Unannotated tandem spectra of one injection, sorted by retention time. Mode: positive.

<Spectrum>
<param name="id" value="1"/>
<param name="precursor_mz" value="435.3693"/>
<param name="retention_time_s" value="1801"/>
<MZ>267.267 268.292 270.245 275.266 287.037 295.287 301.210 393.373 419.372 433.313</MZ>
<height>999 220 235 225 215 279 235 289 304 230</height>
</Spectrum>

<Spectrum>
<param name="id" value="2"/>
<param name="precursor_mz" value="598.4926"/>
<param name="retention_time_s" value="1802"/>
<MZ>117.091 273.241 291.227 331.283 332.295 389.325 415.246 465.323 581.465 598.498</MZ>
<height>418 756 570 749 297 597 565 304 443 999</height>
</Spectrum>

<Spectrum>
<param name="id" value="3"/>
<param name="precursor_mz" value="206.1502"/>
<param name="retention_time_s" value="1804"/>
<MZ>103.050 105.067 106.072 122.092</MZ>
<height>288 999 132 69</height>
</Spectrum>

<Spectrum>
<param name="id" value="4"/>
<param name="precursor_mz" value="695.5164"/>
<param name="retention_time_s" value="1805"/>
<MZ>117.084 291.207 349.262 383.134 439.201 495.259 551.500 552.505 663.449 664.441</MZ>
<height>277 314 263 284 618 598 312 302 999 425</height>
</Spectrum>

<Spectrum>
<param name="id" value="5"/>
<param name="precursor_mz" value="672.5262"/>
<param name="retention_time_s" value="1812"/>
<MZ>285.274 291.219 329.301 349.260 459.273 460.293 655.495 656.503 657.504 672.523</MZ>
<height>81 31 102 33 103 41 466 207 51 999</height>
</Spectrum>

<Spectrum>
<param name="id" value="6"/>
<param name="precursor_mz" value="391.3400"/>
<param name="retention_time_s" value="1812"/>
<MZ>98.042 155.080 189.860 213.211 254.211 269.242 270.277 355.287 377.306 389.295</MZ>
<height>205 210 251 215 282 999 230 271 225 497</height>
</Spectrum>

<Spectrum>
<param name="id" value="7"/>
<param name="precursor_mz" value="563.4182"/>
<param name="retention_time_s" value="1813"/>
<MZ>95.082 101.056 283.263 284.268 298.333 310.195 366.329 547.343 561.356 561.506</MZ>
<height>116 604 999 360 112 100 100 110 153 279</height>
</Spectrum>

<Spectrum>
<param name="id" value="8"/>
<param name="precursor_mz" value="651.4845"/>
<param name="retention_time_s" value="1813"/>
<MZ>292.220 307.272 309.260 361.192 407.299 425.320 449.349 465.344 648.629 649.433</MZ>
<height>584 747 747 448 747 557 455 761 482 999</height>
</Spectrum>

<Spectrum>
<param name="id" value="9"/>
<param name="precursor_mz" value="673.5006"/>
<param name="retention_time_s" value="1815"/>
<MZ>117.086 285.271 329.301 349.264 407.303 459.280 460.287 655.498 656.496 657.508</MZ>
<height>201 172 231 119 148 320 128 999 413 117</height>
</Spectrum>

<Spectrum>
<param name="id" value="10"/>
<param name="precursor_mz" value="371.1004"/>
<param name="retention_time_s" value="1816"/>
<MZ>105.065 106.078 311.294 324.326 335.288 354.358 356.270 368.421 369.299 369.411</MZ>
<height>999 241 82 62 171 73 127 87 220 277</height>
</Spectrum>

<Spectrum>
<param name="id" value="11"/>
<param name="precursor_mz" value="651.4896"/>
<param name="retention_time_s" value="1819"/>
<MZ>117.087 291.209 309.278 349.264 355.256 407.308 465.335 523.401 649.434 651.492</MZ>
<height>284 474 316 675 625 379 444 238 999 269</height>
</Spectrum>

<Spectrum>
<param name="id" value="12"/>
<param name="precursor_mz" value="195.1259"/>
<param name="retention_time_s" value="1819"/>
<MZ>96.077 103.062 104.048 105.064 106.071 107.071 121.064 177.097 182.092</MZ>
<height>63 167 176 157 999 140 71 33 71</height>
</Spectrum>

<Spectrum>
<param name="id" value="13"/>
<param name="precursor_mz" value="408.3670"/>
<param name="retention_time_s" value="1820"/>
<MZ>105.062 107.081 121.063 133.082 195.127 315.286 333.302 347.274 355.281 391.333</MZ>
<height>208 92 119 197 100 129 150 87 88 999</height>
</Spectrum>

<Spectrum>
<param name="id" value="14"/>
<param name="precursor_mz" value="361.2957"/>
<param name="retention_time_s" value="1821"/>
<MZ>91.043 95.059 111.059 262.176 317.271 331.265 334.278 359.184 359.288 361.291</MZ>
<height>369 465 294 260 376 267 267 253 650 999</height>
</Spectrum>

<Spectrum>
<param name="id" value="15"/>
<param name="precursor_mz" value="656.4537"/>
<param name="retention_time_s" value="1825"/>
<MZ>97.057 101.057 313.306 327.190 357.340 397.250 459.287 639.501 641.489 654.589</MZ>
<height>263 332 536 245 242 368 999 240 811 448</height>
</Spectrum>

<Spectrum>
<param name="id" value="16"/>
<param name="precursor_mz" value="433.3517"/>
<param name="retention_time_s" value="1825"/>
<MZ>277.207 291.183 295.225 297.244 340.251 365.304 373.277 393.294 397.314 415.241</MZ>
<height>534 425 999 563 517 631 431 471 557 540</height>
</Spectrum>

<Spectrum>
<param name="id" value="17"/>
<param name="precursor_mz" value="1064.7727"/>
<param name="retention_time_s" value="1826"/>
<MZ>101.054 102.056 403.322 405.299 406.318 495.257 551.320 663.450 664.455 1064.762</MZ>
<height>709 79 68 69 93 80 91 121 157 999</height>
</Spectrum>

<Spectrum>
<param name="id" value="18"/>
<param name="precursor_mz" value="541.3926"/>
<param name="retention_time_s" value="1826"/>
<MZ>101.054 283.193 285.277 327.201 328.204 329.302 479.391 523.418 524.421 525.433</MZ>
<height>307 57 195 634 113 121 72 999 365 111</height>
</Spectrum>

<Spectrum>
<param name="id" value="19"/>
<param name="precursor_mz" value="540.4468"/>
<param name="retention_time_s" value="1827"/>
<MZ>101.056 283.172 285.277 327.203 328.204 329.307 435.367 523.417 524.424 540.448</MZ>
<height>153 83 146 558 81 150 85 999 306 213</height>
</Spectrum>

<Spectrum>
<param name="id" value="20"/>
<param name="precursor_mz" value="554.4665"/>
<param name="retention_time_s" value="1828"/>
<MZ>287.258 288.249 345.295 346.303 355.068 371.217 537.432 538.435 539.425 551.613</MZ>
<height>999 217 188 103 122 149 449 170 138 184</height>
</Spectrum>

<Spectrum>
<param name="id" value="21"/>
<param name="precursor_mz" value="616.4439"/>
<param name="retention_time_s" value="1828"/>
<MZ>133.077 292.716 309.223 415.255 505.320 597.448 598.454 600.425 614.499 616.442</MZ>
<height>305 302 342 999 453 535 361 286 713 898</height>
</Spectrum>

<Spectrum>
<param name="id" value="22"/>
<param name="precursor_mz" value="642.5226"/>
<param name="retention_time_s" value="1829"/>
<MZ>283.259 301.273 367.223 443.280 459.276 531.316 625.485 626.489 627.462 640.575</MZ>
<height>474 371 184 465 168 164 166 161 157 999</height>
</Spectrum>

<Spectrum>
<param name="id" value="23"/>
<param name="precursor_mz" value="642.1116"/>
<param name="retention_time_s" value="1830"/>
<MZ>283.266 284.258 301.268 309.196 327.197 429.269 455.342 459.285 625.493 640.572</MZ>
<height>332 121 148 177 131 135 135 231 163 999</height>
</Spectrum>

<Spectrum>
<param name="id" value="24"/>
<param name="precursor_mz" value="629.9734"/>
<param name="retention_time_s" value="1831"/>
<MZ>291.216 349.252 407.304 415.249 416.261 441.327 469.345 597.391 611.481 627.545</MZ>
<height>306 398 281 999 327 252 592 276 421 284</height>
</Spectrum>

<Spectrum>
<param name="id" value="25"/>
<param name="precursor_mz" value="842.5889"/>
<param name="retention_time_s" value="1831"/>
<MZ>111.046 283.262 284.273 415.980 482.272 666.458 825.562 826.562 827.547 842.590</MZ>
<height>87 999 390 83 94 83 158 201 133 359</height>
</Spectrum>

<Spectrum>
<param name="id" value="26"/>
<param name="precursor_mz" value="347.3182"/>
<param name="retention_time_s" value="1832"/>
<MZ>109.098 151.086 157.089 158.095 177.120 259.214 285.166 328.270 329.154 329.273</MZ>
<height>883 697 674 674 860 883 628 674 744 999</height>
</Spectrum>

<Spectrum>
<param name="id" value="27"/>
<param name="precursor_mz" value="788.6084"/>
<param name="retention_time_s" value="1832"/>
<MZ>349.262 369.350 405.313 465.361 495.266 591.378 656.494 771.552 772.626 788.609</MZ>
<height>99 66 100 77 73 83 71 91 65 999</height>
</Spectrum>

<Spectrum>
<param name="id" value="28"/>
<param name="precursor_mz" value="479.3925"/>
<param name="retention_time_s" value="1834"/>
<MZ>95.080 267.270 283.188 340.327 443.348 444.356 459.336 461.366 463.386 477.381</MZ>
<height>404 658 777 357 342 347 352 466 383 999</height>
</Spectrum>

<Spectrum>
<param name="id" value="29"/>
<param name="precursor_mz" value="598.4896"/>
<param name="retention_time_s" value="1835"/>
<MZ>301.273 302.269 309.287 389.324 407.330 447.364 581.454 596.486 596.596 598.483</MZ>
<height>999 269 184 81 284 187 372 112 82 532</height>
</Spectrum>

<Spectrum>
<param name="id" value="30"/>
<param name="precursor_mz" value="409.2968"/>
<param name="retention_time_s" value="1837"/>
<MZ>105.068 133.080 285.282 347.326 348.278 390.298 391.340 392.346 393.320</MZ>
<height>364 85 134 42 32 60 999 288 31</height>
</Spectrum>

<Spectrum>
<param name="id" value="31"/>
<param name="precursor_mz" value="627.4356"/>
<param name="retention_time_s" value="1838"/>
<MZ>291.216 313.303 349.271 357.329 411.361 415.253 429.381 447.379 523.392 625.539</MZ>
<height>632 654 610 405 502 999 550 821 414 425</height>
</Spectrum>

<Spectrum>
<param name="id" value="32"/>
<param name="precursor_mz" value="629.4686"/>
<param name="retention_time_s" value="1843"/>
<MZ>117.089 291.215 292.220 349.260 407.299 415.264 416.255 465.337 627.539 629.461</MZ>
<height>512 999 251 797 849 646 238 448 239 346</height>
</Spectrum>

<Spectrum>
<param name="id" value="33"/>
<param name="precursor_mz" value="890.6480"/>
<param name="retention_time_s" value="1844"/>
<MZ>99.085 283.267 285.261 299.728 369.371 415.206 443.235 488.294 507.413 723.542</MZ>
<height>193 999 291 327 242 206 426 202 291 197</height>
</Spectrum>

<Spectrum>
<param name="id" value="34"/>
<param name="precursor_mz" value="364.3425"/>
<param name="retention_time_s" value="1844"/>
<MZ>89.052 107.075 133.086 151.096 285.276 347.313 348.315 349.320</MZ>
<height>48 41 124 232 96 999 210 51</height>
</Spectrum>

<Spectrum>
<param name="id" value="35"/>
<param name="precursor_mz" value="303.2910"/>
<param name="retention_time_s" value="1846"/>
<MZ>91.046 103.042 105.076 107.068 110.049 113.079 123.075 133.102 256.178 264.189</MZ>
<height>782 869 782 999 977 847 782 804 760 521</height>
</Spectrum>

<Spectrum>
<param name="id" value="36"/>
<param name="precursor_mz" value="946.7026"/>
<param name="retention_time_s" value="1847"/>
<MZ>101.055 284.331 355.256 395.386 511.384 522.274 591.616 735.670 753.620 930.669</MZ>
<height>476 523 361 251 282 251 999 486 502 256</height>
</Spectrum>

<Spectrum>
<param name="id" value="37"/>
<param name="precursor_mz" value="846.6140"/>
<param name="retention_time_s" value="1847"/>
<MZ>283.259 284.262 285.280 292.714 314.734 423.308 829.581 830.605 831.593 846.609</MZ>
<height>999 468 43 50 70 47 65 96 66 231</height>
</Spectrum>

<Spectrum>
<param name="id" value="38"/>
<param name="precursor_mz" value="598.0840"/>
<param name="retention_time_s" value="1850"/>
<MZ>117.083 283.264 313.311 357.328 385.246 415.255 581.453 582.447 595.417 596.459</MZ>
<height>147 999 320 145 183 306 275 173 140 368</height>
</Spectrum>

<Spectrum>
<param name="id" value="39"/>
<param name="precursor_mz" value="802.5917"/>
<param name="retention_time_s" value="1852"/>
<MZ>283.264 284.266 285.278 383.258 785.561 786.554 802.590</MZ>
<height>999 351 41 39 96 139 364</height>
</Spectrum>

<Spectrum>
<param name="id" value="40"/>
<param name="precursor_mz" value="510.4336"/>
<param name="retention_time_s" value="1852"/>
<MZ>283.258 301.271 302.276 327.215 359.305 475.415 493.406 494.419 508.358 508.580</MZ>
<height>215 999 201 101 237 140 304 125 138 819</height>
</Spectrum>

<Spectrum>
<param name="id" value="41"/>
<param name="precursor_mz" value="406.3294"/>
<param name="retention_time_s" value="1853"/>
<MZ>105.036 123.047 281.248 299.247 347.324 360.321 361.328 369.307 391.336 406.325</MZ>
<height>413 162 138 133 96 878 275 103 193 999</height>
</Spectrum>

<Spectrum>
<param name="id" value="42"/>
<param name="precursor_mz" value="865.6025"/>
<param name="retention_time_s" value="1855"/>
<MZ>105.063 342.759 357.339 439.205 495.266 551.331 607.370 663.455 664.440 858.045</MZ>
<height>60 49 88 309 756 85 100 999 211 66</height>
</Spectrum>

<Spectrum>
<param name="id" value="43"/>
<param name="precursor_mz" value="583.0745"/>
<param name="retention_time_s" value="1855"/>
<MZ>133.090 283.250 309.192 313.301 353.206 357.345 371.220 580.548 581.371 581.562</MZ>
<height>235 337 288 568 298 335 999 441 298 528</height>
</Spectrum>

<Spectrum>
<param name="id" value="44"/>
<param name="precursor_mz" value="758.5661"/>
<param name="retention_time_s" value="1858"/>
<MZ>283.261 284.265 415.347 741.536 742.532 743.549 758.560</MZ>
<height>999 187 38 211 103 35 729</height>
</Spectrum>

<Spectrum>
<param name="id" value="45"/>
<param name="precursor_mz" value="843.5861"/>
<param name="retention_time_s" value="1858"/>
<MZ>117.097 265.176 311.335 313.301 353.205 357.332 358.347 364.303 810.507 836.092</MZ>
<height>623 399 382 931 387 999 898 516 449 629</height>
</Spectrum>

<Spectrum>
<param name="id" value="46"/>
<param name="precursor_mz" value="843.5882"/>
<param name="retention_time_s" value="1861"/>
<MZ>133.081 265.162 309.188 313.305 357.338 364.290 471.336 835.581 836.083 843.593</MZ>
<height>999 413 728 930 392 667 435 392 547 986</height>
</Spectrum>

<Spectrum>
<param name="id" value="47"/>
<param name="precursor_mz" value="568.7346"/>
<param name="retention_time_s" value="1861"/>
<MZ>101.058 309.183 313.301 357.339 371.227 372.235 397.259 553.440 565.601 566.619</MZ>
<height>175 179 219 271 679 136 105 225 157 999</height>
</Spectrum>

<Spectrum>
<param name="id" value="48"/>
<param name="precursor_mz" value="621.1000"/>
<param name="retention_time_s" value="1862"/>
<MZ>283.245 307.274 308.254 329.251 339.338 343.169 349.248 551.379 618.553 619.567</MZ>
<height>934 842 717 375 481 351 375 379 930 999</height>
</Spectrum>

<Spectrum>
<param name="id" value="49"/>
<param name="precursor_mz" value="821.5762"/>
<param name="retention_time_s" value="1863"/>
<MZ>133.082 309.197 313.301 340.207 341.775 342.280 357.337 364.289 813.559 814.038</MZ>
<height>389 341 592 361 602 428 466 464 999 389</height>
</Spectrum>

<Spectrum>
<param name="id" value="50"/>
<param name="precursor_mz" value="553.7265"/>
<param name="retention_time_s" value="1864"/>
<MZ>117.092 283.268 309.193 315.285 371.230 537.412 538.435 550.630 551.496 551.617</MZ>
<height>415 776 650 587 996 505 436 999 927 866</height>
</Spectrum>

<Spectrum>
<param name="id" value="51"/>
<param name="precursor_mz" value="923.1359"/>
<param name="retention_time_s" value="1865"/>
<MZ>109.060 118.093 311.308 346.160 421.301 428.388 433.259 433.401 557.571 909.556</MZ>
<height>999 823 803 744 764 842 940 803 744 803</height>
</Spectrum>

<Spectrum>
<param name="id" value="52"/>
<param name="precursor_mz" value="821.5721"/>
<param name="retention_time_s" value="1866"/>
<MZ>117.089 133.082 295.684 313.308 357.329 364.298 813.060 813.567 814.050 814.561</MZ>
<height>240 473 257 462 252 194 309 999 285 195</height>
</Spectrum>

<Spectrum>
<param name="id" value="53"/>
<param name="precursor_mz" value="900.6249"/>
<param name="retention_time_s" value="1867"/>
<MZ>85.095 91.043 110.091 117.086 311.346 346.812 367.240 433.257 489.238 771.503</MZ>
<height>465 590 999 488 681 659 545 568 477 488</height>
</Spectrum>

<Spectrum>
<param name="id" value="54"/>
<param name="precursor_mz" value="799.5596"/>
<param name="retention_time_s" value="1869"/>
<MZ>133.084 313.314 341.770 342.276 357.336 363.790 385.799 791.556 792.040 799.564</MZ>
<height>167 125 133 134 130 162 116 234 170 999</height>
</Spectrum>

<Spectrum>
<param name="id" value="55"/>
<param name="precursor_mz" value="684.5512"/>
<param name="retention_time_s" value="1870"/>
<MZ>440.216 539.480 540.463 649.510 664.459 665.466 666.534 667.533 668.534 684.547</MZ>
<height>104 143 131 132 190 161 440 338 101 999</height>
</Spectrum>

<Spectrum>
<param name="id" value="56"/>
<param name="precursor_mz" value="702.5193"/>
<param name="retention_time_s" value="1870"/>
<MZ>291.219 295.217 349.254 369.371 451.359 483.361 503.315 683.547 685.510 700.555</MZ>
<height>203 276 192 179 182 174 179 207 210 999</height>
</Spectrum>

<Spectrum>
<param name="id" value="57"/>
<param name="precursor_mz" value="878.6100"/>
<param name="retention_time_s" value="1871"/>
<MZ>255.202 297.197 311.330 341.339 351.218 437.237 440.273 528.412 530.254 656.470</MZ>
<height>428 495 378 999 378 437 386 420 437 554</height>
</Spectrum>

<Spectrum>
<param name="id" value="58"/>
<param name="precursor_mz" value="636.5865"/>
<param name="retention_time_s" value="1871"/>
<MZ>309.218 311.326 312.332 355.255 369.371 370.371 427.415 619.551 620.554 621.541</MZ>
<height>88 633 222 91 999 248 135 460 201 96</height>
</Spectrum>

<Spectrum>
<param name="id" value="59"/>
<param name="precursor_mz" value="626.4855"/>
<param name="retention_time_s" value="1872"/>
<MZ>283.261 284.264 609.451 610.456 626.481</MZ>
<height>999 208 152 71 132</height>
</Spectrum>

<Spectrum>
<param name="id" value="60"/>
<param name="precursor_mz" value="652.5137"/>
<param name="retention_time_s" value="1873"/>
<MZ>105.064 309.274 355.263 356.265 357.266 373.273 374.275 650.431</MZ>
<height>31 40 999 325 41 320 110 31</height>
</Spectrum>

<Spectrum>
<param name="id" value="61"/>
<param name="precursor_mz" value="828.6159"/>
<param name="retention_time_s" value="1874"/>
<MZ>117.092 283.299 309.277 310.274 341.334 342.338 409.335 811.577 812.581 828.618</MZ>
<height>95 117 999 400 265 221 139 115 199 272</height>
</Spectrum>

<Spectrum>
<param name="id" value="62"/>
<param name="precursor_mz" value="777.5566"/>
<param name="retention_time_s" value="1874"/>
<MZ>133.084 313.309 341.342 341.776 357.326 363.800 769.030 769.530 770.042 777.553</MZ>
<height>208 251 260 225 195 130 249 281 173 999</height>
</Spectrum>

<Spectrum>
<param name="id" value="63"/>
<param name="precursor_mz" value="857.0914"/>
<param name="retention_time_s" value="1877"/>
<MZ>283.292 291.201 311.327 327.343 333.206 341.351 342.338 369.357 408.302 515.451</MZ>
<height>381 434 434 348 430 999 574 704 357 376</height>
</Spectrum>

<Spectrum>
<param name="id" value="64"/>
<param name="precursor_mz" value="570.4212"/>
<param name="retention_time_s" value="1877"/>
<MZ>101.053 102.060 285.226 299.143 349.239 371.226 371.356 553.418 554.422 568.486</MZ>
<height>999 104 65 67 64 326 83 178 67 90</height>
</Spectrum>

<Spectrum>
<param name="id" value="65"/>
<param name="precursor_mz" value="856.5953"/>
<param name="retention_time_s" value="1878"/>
<MZ>117.086 283.306 311.330 341.329 342.342 344.237 369.366 399.381 427.420 777.545</MZ>
<height>348 539 371 999 280 329 291 390 406 302</height>
</Spectrum>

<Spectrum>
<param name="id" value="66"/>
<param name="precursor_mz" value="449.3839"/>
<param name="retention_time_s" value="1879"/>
<MZ>105.074 107.078 283.245 284.280 391.340 399.322 414.304 417.336 430.352 435.346</MZ>
<height>156 120 107 118 92 999 112 279 92 625</height>
</Spectrum>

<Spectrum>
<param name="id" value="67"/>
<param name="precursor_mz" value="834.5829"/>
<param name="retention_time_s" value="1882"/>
<MZ>133.087 274.176 283.302 309.182 313.203 341.330 399.387 826.605 827.096 834.585</MZ>
<height>820 372 385 498 383 895 630 424 405 999</height>
</Spectrum>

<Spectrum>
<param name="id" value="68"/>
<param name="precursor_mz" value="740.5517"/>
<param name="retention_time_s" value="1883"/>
<MZ>283.262 284.262 297.275 309.278 310.282 341.336 723.517 724.522 738.530 740.556</MZ>
<height>147 58 131 999 241 69 261 114 55 597</height>
</Spectrum>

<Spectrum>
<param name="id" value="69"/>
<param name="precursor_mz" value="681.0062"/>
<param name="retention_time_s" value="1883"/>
<MZ>291.224 349.263 383.143 407.300 439.198 495.260 607.399 663.449 664.451 679.445</MZ>
<height>191 332 376 198 415 209 237 999 413 411</height>
</Spectrum>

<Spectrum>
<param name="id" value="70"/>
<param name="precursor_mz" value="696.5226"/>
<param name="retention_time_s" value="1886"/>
<MZ>297.285 309.278 310.280 311.299 341.346 679.498 680.496 696.522</MZ>
<height>49 999 226 35 34 195 84 406</height>
</Spectrum>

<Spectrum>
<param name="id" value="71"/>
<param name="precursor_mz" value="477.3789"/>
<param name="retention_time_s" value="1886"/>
<MZ>283.262 284.254 297.280 307.188 309.284 434.257 443.316 444.321 460.292 475.396</MZ>
<height>999 219 168 146 202 183 163 144 192 384</height>
</Spectrum>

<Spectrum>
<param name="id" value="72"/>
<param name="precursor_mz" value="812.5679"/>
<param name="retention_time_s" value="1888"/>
<MZ>117.078 133.083 339.321 341.326 355.280 383.357 804.067 804.549 805.070 812.564</MZ>
<height>245 513 430 225 205 196 263 346 279 999</height>
</Spectrum>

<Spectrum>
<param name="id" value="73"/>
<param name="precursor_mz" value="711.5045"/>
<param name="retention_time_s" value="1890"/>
<MZ>295.690 313.311 341.773 357.334 363.789 386.293 702.994 703.493 704.003 711.507</MZ>
<height>224 420 378 475 250 171 440 471 181 999</height>
</Spectrum>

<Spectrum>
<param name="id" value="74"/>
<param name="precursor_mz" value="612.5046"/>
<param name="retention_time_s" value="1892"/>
<MZ>287.259 288.263 297.269 309.277 310.284 311.288 345.302 415.256 595.474 610.478</MZ>
<height>999 534 581 981 851 588 554 742 702 400</height>
</Spectrum>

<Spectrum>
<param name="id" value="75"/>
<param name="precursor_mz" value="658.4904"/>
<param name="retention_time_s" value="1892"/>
<MZ>291.211 301.266 311.292 369.184 387.203 459.277 469.359 625.427 639.500 656.521</MZ>
<height>416 911 573 460 999 622 486 604 323 650</height>
</Spectrum>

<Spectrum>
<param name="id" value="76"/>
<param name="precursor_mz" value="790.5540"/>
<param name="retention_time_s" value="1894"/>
<MZ>133.084 274.170 295.686 339.322 354.777 383.352 782.047 782.532 783.030 790.561</MZ>
<height>112 104 149 188 101 137 200 219 220 999</height>
</Spectrum>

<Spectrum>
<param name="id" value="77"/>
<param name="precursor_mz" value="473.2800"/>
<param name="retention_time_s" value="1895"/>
<MZ>263.060 299.260 305.100 309.293 361.149 417.216 418.220 457.287 471.365 473.282</MZ>
<height>76 49 75 53 349 686 162 108 999 284</height>
</Spectrum>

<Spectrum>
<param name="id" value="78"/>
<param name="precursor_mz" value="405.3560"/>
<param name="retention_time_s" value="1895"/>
<MZ>106.063 126.034 280.165 281.244 282.230 283.263 284.262 299.259 371.302 403.293</MZ>
<height>117 188 105 152 188 999 269 145 190 188</height>
</Spectrum>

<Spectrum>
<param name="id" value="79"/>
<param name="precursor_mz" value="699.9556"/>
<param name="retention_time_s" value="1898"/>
<MZ>291.213 313.314 315.289 352.247 357.332 369.360 503.298 683.526 685.528 697.540</MZ>
<height>825 780 693 866 660 999 866 758 649 855</height>
</Spectrum>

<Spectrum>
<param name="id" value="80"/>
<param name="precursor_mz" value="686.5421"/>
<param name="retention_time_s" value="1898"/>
<MZ>133.084 265.163 313.309 341.777 353.219 357.336 363.785 680.978 681.484 686.537</MZ>
<height>565 309 704 633 312 632 391 999 621 422</height>
</Spectrum>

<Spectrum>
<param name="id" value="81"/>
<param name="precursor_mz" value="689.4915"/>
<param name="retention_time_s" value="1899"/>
<MZ>133.084 265.169 309.190 313.308 341.776 357.334 363.785 680.979 681.484 689.490</MZ>
<height>448 296 294 753 373 557 359 708 479 999</height>
</Spectrum>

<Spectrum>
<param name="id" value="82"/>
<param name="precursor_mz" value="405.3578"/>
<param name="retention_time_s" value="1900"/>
<MZ>109.090 281.228 283.256 284.247 299.257 386.288 386.437 389.340 390.304 403.318</MZ>
<height>336 383 859 906 867 453 336 461 343 999</height>
</Spectrum>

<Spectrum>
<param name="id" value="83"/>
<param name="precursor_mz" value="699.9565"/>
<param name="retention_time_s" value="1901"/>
<MZ>262.135 284.142 306.158 309.249 310.280 313.303 357.320 369.364 503.309 697.524</MZ>
<height>999 761 659 585 714 895 717 630 563 540</height>
</Spectrum>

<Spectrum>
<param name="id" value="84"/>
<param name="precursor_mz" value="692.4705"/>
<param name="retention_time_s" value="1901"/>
<MZ>133.084 313.308 357.334 358.337 414.298 681.480 689.486 689.994 690.496 692.465</MZ>
<height>667 679 498 323 883 590 324 999 554 393</height>
</Spectrum>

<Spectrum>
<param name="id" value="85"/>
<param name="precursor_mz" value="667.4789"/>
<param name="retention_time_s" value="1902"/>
<MZ>117.085 133.085 265.160 283.261 311.282 313.306 341.782 357.338 658.969 667.481</MZ>
<height>378 515 483 479 402 999 401 665 544 549</height>
</Spectrum>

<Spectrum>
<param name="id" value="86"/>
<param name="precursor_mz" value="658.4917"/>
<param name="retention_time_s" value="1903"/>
<MZ>117.084 291.215 311.288 349.257 407.300 459.277 465.351 523.366 641.471 656.535</MZ>
<height>538 974 433 999 685 354 681 350 433 633</height>
</Spectrum>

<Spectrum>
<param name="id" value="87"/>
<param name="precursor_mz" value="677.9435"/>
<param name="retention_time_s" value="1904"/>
<MZ>133.072 262.131 283.254 284.143 313.321 357.339 369.374 414.303 415.308 663.466</MZ>
<height>143 321 175 185 214 154 160 999 382 367</height>
</Spectrum>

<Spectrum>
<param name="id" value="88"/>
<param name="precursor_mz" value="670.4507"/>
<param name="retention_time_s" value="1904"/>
<MZ>117.089 133.086 283.262 309.188 311.288 313.305 357.331 659.469 667.980 668.611</MZ>
<height>384 782 375 466 515 930 656 743 811 999</height>
</Spectrum>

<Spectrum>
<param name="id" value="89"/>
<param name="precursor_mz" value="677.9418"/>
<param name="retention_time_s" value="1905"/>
<MZ>133.076 283.265 284.147 313.305 353.217 414.302 415.309 439.200 495.260 663.458</MZ>
<height>253 312 413 350 409 999 342 396 314 701</height>
</Spectrum>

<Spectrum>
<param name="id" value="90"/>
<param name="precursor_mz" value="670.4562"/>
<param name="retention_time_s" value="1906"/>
<MZ>117.090 133.085 283.259 311.289 313.308 357.338 659.473 667.980 668.613 670.464</MZ>
<height>261 796 404 460 670 632 454 493 999 357</height>
</Spectrum>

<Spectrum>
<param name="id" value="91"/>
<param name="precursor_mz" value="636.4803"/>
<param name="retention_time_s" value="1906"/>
<MZ>117.088 311.325 312.329 349.258 369.370 370.372 407.296 427.419 619.547 620.548</MZ>
<height>155 826 168 180 999 291 130 128 446 151</height>
</Spectrum>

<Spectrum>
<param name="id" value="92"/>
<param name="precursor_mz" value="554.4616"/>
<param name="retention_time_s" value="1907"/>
<MZ>301.272 327.217 371.218 407.324 447.354 448.378 537.431 551.551 552.546 554.458</MZ>
<height>346 29 64 56 93 27 33 50 56 999</height>
</Spectrum>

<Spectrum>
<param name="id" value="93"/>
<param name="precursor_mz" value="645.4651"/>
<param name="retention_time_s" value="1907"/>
<MZ>101.055 133.085 265.164 309.192 313.310 353.216 357.333 397.256 636.949 645.466</MZ>
<height>532 757 439 433 999 450 777 337 559 619</height>
</Spectrum>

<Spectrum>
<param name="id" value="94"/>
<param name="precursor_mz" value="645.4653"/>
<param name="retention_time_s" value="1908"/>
<MZ>133.085 265.165 309.188 313.305 341.772 353.214 357.336 397.243 636.948 645.460</MZ>
<height>641 309 353 999 345 537 713 331 328 416</height>
</Spectrum>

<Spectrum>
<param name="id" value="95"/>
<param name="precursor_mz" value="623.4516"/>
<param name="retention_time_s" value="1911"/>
<MZ>101.056 117.087 133.087 265.164 309.193 313.311 353.212 357.336 397.243 621.407</MZ>
<height>503 353 389 290 471 999 450 717 441 244</height>
</Spectrum>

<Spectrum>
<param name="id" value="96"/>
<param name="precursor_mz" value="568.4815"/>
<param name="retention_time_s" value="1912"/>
<MZ>283.255 297.267 301.272 302.277 359.316 371.223 551.453 552.446 566.462 566.615</MZ>
<height>100 67 999 262 242 190 220 119 158 111</height>
</Spectrum>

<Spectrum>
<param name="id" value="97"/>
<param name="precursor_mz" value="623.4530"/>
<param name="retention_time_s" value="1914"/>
<MZ>117.088 133.083 265.161 309.186 313.311 314.311 341.772 353.215 357.333 397.245</MZ>
<height>336 803 500 578 999 325 305 393 865 355</height>
</Spectrum>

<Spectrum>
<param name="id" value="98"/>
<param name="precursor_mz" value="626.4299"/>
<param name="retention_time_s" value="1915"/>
<MZ>117.089 133.084 309.187 313.307 314.308 353.215 357.336 397.238 503.319 615.441</MZ>
<height>273 999 375 578 226 312 485 268 214 311</height>
</Spectrum>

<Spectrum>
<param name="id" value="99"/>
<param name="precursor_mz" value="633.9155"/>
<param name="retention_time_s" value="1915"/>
<MZ>117.087 262.123 291.213 311.327 349.259 369.369 370.372 407.307 465.340 619.549</MZ>
<height>277 199 361 567 386 999 172 221 213 494</height>
</Spectrum>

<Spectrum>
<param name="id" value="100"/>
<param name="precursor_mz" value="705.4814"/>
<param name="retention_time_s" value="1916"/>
<MZ>311.329 339.325 355.261 369.372 383.356 694.492 702.491 703.001 703.508 705.482</MZ>
<height>432 739 644 423 394 708 608 999 758 649</height>
</Spectrum>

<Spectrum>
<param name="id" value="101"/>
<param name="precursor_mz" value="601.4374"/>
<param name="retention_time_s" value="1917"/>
<MZ>101.055 133.085 309.194 313.308 353.219 357.340 377.202 397.237 415.251 599.496</MZ>
<height>321 768 426 999 601 771 306 381 362 370</height>
</Spectrum>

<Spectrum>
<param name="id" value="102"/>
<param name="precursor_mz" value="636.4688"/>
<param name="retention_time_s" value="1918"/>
<MZ>117.088 291.214 297.275 311.327 349.263 369.369 370.372 407.294 465.339 619.551</MZ>
<height>659 455 309 841 425 999 318 434 306 536</height>
</Spectrum>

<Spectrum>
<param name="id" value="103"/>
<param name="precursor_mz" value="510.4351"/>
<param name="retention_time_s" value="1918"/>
<MZ>283.179 299.297 301.273 302.285 327.196 403.331 493.404 494.419 508.453 510.432</MZ>
<height>215 120 142 91 89 199 459 170 105 999</height>
</Spectrum>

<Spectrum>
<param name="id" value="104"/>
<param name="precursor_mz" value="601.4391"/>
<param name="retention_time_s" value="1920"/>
<MZ>133.083 265.163 309.190 313.308 353.219 357.335 358.332 397.240 441.272 591.360</MZ>
<height>853 340 757 999 471 773 283 481 267 282</height>
</Spectrum>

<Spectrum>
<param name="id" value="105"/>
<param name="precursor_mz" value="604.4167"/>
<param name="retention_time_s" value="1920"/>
<MZ>117.093 133.084 265.163 309.188 313.308 314.309 353.218 357.336 397.244 421.245</MZ>
<height>292 999 272 491 964 391 266 818 349 251</height>
</Spectrum>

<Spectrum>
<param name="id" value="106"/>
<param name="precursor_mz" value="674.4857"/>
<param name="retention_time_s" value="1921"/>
<MZ>383.202 384.207 401.218 402.222 469.348 470.354 483.362 484.357 639.444 640.445</MZ>
<height>999 200 965 275 423 158 593 158 733 380</height>
</Spectrum>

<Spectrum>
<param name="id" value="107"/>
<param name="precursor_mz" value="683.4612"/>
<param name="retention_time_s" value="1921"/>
<MZ>109.099 133.084 295.690 297.271 309.198 339.325 680.469 680.986 681.451 683.462</MZ>
<height>735 999 542 821 647 725 695 669 735 642</height>
</Spectrum>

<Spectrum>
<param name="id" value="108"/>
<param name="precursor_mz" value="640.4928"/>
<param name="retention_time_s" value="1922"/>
<MZ>117.088 297.275 298.284 311.309 349.257 370.372 620.545 621.532 623.460 638.607</MZ>
<height>65 999 196 80 65 79 71 117 203 144</height>
</Spectrum>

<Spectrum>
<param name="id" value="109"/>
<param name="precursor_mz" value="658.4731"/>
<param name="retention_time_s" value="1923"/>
<MZ>133.082 309.188 329.301 339.320 353.215 383.351 397.246 459.291 650.458 656.526</MZ>
<height>512 770 504 846 629 999 824 467 511 865</height>
</Spectrum>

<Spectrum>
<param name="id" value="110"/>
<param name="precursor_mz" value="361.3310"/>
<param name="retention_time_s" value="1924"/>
<MZ>103.064 105.042 116.089 120.083 255.165 281.130 288.112 288.309 320.290 359.306</MZ>
<height>524 450 637 487 687 325 337 375 425 999</height>
</Spectrum>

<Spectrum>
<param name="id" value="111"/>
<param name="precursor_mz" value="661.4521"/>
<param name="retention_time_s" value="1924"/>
<MZ>133.081 265.159 309.191 339.323 341.332 353.222 383.352 650.478 658.489 659.489</MZ>
<height>828 625 599 999 548 551 918 573 449 450</height>
</Spectrum>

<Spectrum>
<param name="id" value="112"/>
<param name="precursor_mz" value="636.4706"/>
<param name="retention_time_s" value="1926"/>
<MZ>117.088 291.217 311.326 339.322 349.258 369.370 407.297 465.334 619.550 620.539</MZ>
<height>639 828 970 350 735 999 626 341 605 380</height>
</Spectrum>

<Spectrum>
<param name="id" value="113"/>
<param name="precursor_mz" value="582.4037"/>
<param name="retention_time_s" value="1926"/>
<MZ>117.090 133.085 309.188 313.308 314.313 353.212 357.331 371.233 397.247 547.329</MZ>
<height>379 999 583 899 384 405 723 418 269 286</height>
</Spectrum>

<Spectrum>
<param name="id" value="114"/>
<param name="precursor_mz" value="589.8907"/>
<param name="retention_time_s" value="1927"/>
<MZ>107.079 291.226 313.295 353.217 557.468 570.469 571.481 573.413 574.401 587.524</MZ>
<height>283 271 415 497 271 664 471 776 302 999</height>
</Spectrum>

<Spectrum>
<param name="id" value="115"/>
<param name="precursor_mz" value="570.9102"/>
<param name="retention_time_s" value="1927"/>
<MZ>271.260 272.280 312.334 315.285 359.329 371.222 372.236 551.441 553.440 568.562</MZ>
<height>185 70 86 113 86 588 115 160 115 999</height>
</Spectrum>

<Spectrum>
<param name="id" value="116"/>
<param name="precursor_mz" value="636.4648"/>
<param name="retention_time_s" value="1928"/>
<MZ>117.089 133.085 291.216 311.326 339.323 349.257 369.371 407.298 465.333 619.547</MZ>
<height>858 487 666 703 589 573 999 837 435 668</height>
</Spectrum>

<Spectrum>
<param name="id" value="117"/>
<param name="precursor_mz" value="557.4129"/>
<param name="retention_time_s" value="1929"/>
<MZ>117.087 133.085 309.195 313.306 353.214 357.336 371.221 397.244 503.309 547.337</MZ>
<height>221 753 607 999 485 567 296 317 309 446</height>
</Spectrum>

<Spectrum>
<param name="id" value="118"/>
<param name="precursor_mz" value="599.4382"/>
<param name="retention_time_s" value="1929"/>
<MZ>101.055 102.059 272.151 291.207 297.285 407.293 415.253 530.357 596.530 597.516</MZ>
<height>999 85 69 98 77 70 143 68 67 106</height>
</Spectrum>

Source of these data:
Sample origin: Niallia circulans
Instrument: micrOTOF-Q II
Preparation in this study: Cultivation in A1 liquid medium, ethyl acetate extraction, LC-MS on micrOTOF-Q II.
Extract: ethyl acetate
Material: culture extract
Medium: A1 liquid medium
Data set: Dataset Creation from GNPS Molcular Networking - LOTE03
